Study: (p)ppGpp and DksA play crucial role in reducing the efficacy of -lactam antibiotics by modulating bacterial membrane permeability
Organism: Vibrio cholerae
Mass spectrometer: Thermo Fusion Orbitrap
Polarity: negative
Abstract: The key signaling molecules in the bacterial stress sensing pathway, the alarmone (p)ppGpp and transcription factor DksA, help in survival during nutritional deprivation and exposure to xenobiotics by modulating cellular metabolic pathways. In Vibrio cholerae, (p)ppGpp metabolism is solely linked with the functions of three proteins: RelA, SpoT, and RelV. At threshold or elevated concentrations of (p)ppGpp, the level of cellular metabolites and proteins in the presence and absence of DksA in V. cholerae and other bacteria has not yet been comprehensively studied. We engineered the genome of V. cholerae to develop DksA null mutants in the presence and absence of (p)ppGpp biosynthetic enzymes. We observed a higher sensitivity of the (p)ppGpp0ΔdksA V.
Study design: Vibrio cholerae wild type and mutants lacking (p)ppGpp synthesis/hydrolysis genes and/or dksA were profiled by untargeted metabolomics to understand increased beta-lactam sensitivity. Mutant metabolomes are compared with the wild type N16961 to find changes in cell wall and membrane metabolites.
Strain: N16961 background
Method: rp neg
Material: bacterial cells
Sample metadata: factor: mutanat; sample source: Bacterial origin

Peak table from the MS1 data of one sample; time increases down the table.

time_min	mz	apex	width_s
0.85	104.954	2.7e4	27
0.85	390.032	2.0e4	7
0.85	127.870	1.9e4	35
0.85	170.871	1.8e4	14
0.85	399.047	1.7e4	39
0.85	103.004	1.6e4	16
0.85	203.844	1.6e4	23
0.85	130.944	1.4e4	25
0.85	226.824	1.4e4	14
0.85	604.071	1.3e4	18
0.85	165.844	1.2e4	18
0.85	189.871	1.2e4	11
0.85	172.868	9.8e3	27
0.85	128.881	9.0e3	11
0.85	580.047	8.7e3	9
0.85	277.770	7.8e3	11
0.85	241.793	7.4e3	12
0.85	126.881	6.0e3	51
0.85	172.871	5.5e3	12
0.88	191.020	2.8e4	14
0.88	311.013	2.3e4	11
0.88	371.092	2.0e4	7
0.88	255.884	1.8e4	9
0.88	256.822	1.5e4	18
0.88	196.944	1.1e4	23
0.88	762.078	9.0e3	5
0.88	166.924	9.0e3	19
0.88	128.878	6.4e3	18
0.88	124.891	5.5e3	9
0.91	222.830	3.7e4	18
0.91	224.827	3.6e4	18
0.91	212.955	3.3e4	9
0.91	261.873	3.1e4	9
0.91	224.911	2.6e4	11
0.91	297.850	2.6e4	9
0.91	180.900	2.3e4	51
0.91	177.913	2.0e4	12
0.91	230.991	1.7e4	9
0.91	122.894	1.7e4	16
0.91	258.819	1.6e4	18
0.91	214.952	1.2e4	9
0.91	445.021	9.6e3	7
0.91	182.897	8.3e3	34
0.91	219.907	7.7e3	9
0.91	363.034	7.3e3	9
0.91	408.977	7.1e3	7
0.91	289.890	6.2e3	14
0.94	253.827	1.6e4	18
0.94	136.910	1.5e4	25
0.94	199.899	1.2e4	28
0.94	261.813	1.2e4	18
0.94	124.894	1.1e4	25
0.94	182.900	1.1e4	21
0.94	232.859	9.3e3	25
0.94	181.947	7.1e3	94
0.94	234.856	6.9e3	23
0.94	208.837	6.2e3	21
0.97	222.984	3.7e4	12
0.97	319.947	3.6e4	11
0.97	222.910	2.9e4	11
0.97	299.919	2.2e4	19
0.97	234.940	2.1e4	12
0.97	216.967	1.9e4	11
0.97	202.978	1.9e4	11
0.97	227.937	1.4e4	9
0.97	281.914	1.3e4	11
0.97	272.932	1.3e4	12
0.97	255.929	1.2e4	11
0.97	132.995	1.1e4	9
0.97	103.920	1.1e4	92
0.97	283.903	9.2e3	9
0.97	239.974	8.5e3	9
0.97	215.937	8.2e3	9
0.97	174.983	8.0e3	9
0.97	252.960	7.9e3	7
0.97	229.937	6.2e3	126
0.97	367.906	5.9e3	18
0.97	284.954	5.9e3	9
0.97	211.918	5.7e3	21
0.97	154.996	5.3e3	7
0.97	76.012	4.3e3	11
1.00	479.032	1.6e4	12
1.00	248.922	1.1e4	14
1.00	145.942	8.1e3	90
1.00	138.907	4.7e3	16
1.03	391.016	3.3e4	9
1.03	227.894	2.6e4	30
1.03	239.987	1.8e4	11
1.03	421.946	1.6e4	7
1.03	136.863	9.3e3	9
1.03	149.024	4.9e3	14
1.03	211.082	4.2e3	7
1.03	126.891	3.6e3	12
1.05	68.996	2.9e4	7
1.05	245.114	2.0e4	7
1.05	241.892	2.0e4	46
1.05	391.901	1.3e4	48
1.05	362.876	1.1e4	73
1.05	340.993	1.1e4	32
1.05	219.051	7.0e3	11
